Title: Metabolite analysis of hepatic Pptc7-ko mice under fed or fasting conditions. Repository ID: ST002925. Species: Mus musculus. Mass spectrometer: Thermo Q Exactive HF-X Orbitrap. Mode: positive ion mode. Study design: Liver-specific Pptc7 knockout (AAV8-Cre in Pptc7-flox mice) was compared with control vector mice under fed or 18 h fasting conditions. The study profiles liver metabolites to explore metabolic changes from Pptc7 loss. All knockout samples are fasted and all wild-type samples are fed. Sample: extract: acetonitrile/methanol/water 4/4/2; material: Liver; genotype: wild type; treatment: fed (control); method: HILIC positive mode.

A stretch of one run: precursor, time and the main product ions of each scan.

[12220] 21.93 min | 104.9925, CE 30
#m/z intensity
60.081 576
61.085 999
97.031 599

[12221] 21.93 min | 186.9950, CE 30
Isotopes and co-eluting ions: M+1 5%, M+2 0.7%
#m/z intensity
104.993 999

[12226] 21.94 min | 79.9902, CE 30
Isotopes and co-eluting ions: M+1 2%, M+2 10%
#m/z intensity
53.039 999

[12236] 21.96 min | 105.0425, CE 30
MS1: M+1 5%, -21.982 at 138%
#m/z intensity
60.081 486
61.085 999
68.092 506

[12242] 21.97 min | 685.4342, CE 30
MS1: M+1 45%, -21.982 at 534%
#m/z intensity
670.411 6
685.435 999

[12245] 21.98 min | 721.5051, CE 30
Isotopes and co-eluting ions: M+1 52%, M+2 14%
#m/z intensity
59.061 999

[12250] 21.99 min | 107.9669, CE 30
#m/z intensity
80.050 991
81.045 781
93.058 999

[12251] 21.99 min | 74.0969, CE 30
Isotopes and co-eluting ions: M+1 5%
#m/z intensity
56.050 199
57.034 92
57.045 113
58.066 10
59.074 11
70.066 15
74.097 999

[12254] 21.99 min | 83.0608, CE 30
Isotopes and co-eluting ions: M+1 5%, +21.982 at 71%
#m/z intensity
56.050 47
83.061 999

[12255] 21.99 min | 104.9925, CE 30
#m/z intensity
61.085 999
68.179 481
85.199 601
89.666 522

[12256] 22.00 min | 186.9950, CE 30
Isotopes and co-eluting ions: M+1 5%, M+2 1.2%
#m/z intensity
104.993 999

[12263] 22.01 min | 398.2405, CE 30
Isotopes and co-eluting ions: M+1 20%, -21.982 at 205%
#m/z intensity
398.241 999
